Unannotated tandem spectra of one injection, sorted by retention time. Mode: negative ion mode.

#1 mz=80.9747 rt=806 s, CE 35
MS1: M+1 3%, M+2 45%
strong, > 33 % | 50.857 / 51.456 / 53.165 / 54.172 / 70.436 / 77.250

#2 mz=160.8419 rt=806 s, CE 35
strong, > 33 % | 95.091 / 103.989 / 160.842
medium, 8–33 % | 83.940

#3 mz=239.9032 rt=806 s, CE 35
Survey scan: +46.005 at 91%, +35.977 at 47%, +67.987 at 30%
strong, > 33 % | 51.293 / 53.983 / 57.793 / 62.211 / 86.536 / 87.398 / 98.492 / 118.668 / 161.594 / 178.586

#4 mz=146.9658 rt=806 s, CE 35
strong, > 33 % | 61.988

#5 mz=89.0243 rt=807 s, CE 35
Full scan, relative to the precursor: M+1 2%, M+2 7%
strong, > 33 % | 89.024
medium, 8–33 % | 52.464 / 55.174 / 55.449 / 56.059 / 75.403 / 77.807 / 82.763 / 83.196

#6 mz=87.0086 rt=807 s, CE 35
strong, > 33 % | 57.349 / 67.635

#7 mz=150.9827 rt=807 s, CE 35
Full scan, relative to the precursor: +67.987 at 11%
strong, > 33 % | 63.003 / 66.274 / 78.624 / 85.511 / 94.993 / 106.993 / 125.435

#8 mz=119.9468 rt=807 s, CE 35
strong, > 33 % | 61.988
medium, 8–33 % | 52.677 / 53.375 / 72.452 / 77.464 / 78.591
weak, ≤ 8 % | 69.840 / 96.921

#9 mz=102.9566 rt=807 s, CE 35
strong, > 33 % | 50.899 / 51.801 / 54.314 / 72.712 / 97.321 / 99.263

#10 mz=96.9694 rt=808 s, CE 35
strong, > 33 % | 78.959 / 79.957
weak, ≤ 8 % | 91.973

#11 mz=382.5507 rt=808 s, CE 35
strong, > 33 % | 78.959 / 134.047
medium, 8–33 % | 54.027 / 61.988 / 65.981 / 79.035 / 96.969 / 131.013 / 171.089 / 178.978 / 218.821 / 315.021

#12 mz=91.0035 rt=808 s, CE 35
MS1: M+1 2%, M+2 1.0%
strong, > 33 % | 63.577 / 71.545 / 83.707 / 86.962 / 87.223

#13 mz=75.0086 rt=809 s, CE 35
strong, > 33 % | 75.008
medium, 8–33 % | 54.267

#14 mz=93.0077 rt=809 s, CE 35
strong, > 33 % | 50.942 / 51.978 / 56.826 / 59.637 / 84.262

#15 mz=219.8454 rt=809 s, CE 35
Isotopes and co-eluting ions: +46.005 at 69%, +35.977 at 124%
strong, > 33 % | 66.964 / 106.993 / 117.141 / 129.867 / 162.859

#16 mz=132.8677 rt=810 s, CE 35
strong, > 33 % | 132.867
medium, 8–33 % | 56.970 / 93.915 / 99.029

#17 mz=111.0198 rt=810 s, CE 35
strong, > 33 % | 57.013 / 71.014 / 74.929 / 74.990 / 78.959

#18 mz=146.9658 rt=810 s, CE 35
strong, > 33 % | 61.988

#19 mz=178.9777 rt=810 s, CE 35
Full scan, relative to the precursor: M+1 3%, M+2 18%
strong, > 33 % | 90.998 / 134.988
medium, 8–33 % | 178.977
weak, ≤ 8 % | 94.992 / 99.915

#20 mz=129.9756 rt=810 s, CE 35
strong, > 33 % | 61.988

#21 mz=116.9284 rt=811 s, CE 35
strong, > 33 % | 99.925 / 116.928
medium, 8–33 % | 73.029
weak, ≤ 8 % | 51.160 / 59.261 / 104.174 / 105.155

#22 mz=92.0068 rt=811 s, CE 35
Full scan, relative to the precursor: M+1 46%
strong, > 33 % | 55.703 / 57.143 / 69.655 / 69.714 / 79.698

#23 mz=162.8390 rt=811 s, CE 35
strong, > 33 % | 59.000 / 90.120 / 91.037 / 162.838

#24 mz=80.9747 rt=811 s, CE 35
strong, > 33 % | 54.087 / 54.349 / 59.106 / 59.919 / 69.491 / 72.462

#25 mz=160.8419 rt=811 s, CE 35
strong, > 33 % | 74.080 / 104.986 / 130.831 / 132.981 / 160.841
medium, 8–33 % | 142.033

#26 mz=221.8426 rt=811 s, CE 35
strong, > 33 % | 101.941
medium, 8–33 % | 66.952 / 79.960 / 125.066 / 130.102 / 183.089

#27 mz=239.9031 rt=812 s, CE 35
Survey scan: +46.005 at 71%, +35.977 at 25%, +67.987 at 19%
strong, > 33 % | 73.928 / 137.108 / 146.024 / 149.977 / 150.008 / 150.014 / 215.746

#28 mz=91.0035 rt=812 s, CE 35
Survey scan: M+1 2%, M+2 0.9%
strong, > 33 % | 50.806 / 50.898 / 54.018 / 71.860 / 75.698 / 84.233

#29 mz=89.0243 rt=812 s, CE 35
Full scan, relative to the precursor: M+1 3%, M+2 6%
strong, > 33 % | 89.024
medium, 8–33 % | 54.111 / 56.591 / 62.837 / 66.635 / 66.802 / 83.877 / 83.925 / 85.708

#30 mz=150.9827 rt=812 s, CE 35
strong, > 33 % | 66.039 / 106.993 / 137.983 / 142.858
medium, 8–33 % | 114.853

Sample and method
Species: Vibrio cholerae
MS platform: Thermo Fusion Orbitrap
Material: bacterial cells
Strain: N16961 background
Method: rp neg
Sample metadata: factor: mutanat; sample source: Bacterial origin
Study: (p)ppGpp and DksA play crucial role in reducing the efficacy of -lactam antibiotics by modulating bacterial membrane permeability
